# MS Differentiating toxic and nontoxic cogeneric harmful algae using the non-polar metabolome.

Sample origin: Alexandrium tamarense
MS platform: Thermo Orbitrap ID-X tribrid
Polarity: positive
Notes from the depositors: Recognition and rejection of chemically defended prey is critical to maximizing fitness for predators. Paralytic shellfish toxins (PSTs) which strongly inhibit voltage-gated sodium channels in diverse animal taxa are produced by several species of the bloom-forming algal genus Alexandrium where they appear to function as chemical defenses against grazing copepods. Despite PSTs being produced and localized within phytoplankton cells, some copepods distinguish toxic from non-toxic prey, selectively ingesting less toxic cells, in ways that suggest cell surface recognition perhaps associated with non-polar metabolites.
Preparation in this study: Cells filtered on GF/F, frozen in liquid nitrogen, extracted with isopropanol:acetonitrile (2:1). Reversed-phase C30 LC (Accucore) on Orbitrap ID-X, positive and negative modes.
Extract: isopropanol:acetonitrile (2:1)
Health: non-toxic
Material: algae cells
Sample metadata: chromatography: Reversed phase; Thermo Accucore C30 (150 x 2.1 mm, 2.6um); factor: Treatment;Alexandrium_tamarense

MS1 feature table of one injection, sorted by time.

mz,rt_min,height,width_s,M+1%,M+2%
952.833,8.41,4.2e5,4,-,-
1160.979,8.41,3.6e5,5,104,-
1084.927,8.41,3.4e5,4,86,34
903.742,8.42,1.2e6,3,59,18
877.726,8.42,1.1e6,3,65,19
1005.788,8.42,1.0e6,3,71,29
956.864,8.42,7.0e5,4,72,-
968.864,8.42,6.6e5,3,94,29
1145.872,8.42,5.6e5,9,86,-
982.880,8.42,5.5e5,3,74,28
1126.880,8.42,4.6e5,4,93,31
1174.995,8.42,3.4e5,8,75,33
943.852,8.43,6.0e5,4,31,-
1114.901,8.44,7.3e5,15,-,-
860.770,8.45,6.6e5,8,55,22
859.715,8.45,3.9e5,7,-,-
876.802,8.46,8.5e5,4,-,-
974.817,8.47,2.9e6,6,82,35
1653.491,8.47,2.4e6,6,100,61
1090.901,8.47,2.1e6,10,78,28
804.744,8.47,5.7e5,4,47,-
1218.964,8.47,4.5e5,10,94,-
963.685,8.47,3.6e5,4,56,-
878.817,8.48,1.4e6,4,72,-
523.472,8.48,1.1e6,4,37,-
864.802,8.48,9.4e5,5,66,-
843.684,8.48,8.0e5,5,56,-
895.698,8.48,8.0e5,4,67,24
173.448,8.48,5.3e5,8,-,-
1659.482,8.48,3.8e5,3,84,56
1268.980,8.48,3.7e5,6,-,-
904.832,8.48,3.6e5,7,-,-
1606.416,8.48,1.8e6,3,118,57
1942.523,8.48,1.4e6,4,150,-
1024.833,8.48,1.4e6,4,67,36
910.786,8.48,9.8e5,4,53,-
549.488,8.48,7.6e5,4,39,-
173.449,8.48,6.5e5,7,-,-
1971.533,8.48,6.5e5,4,106,90
577.519,8.48,5.7e5,4,45,-
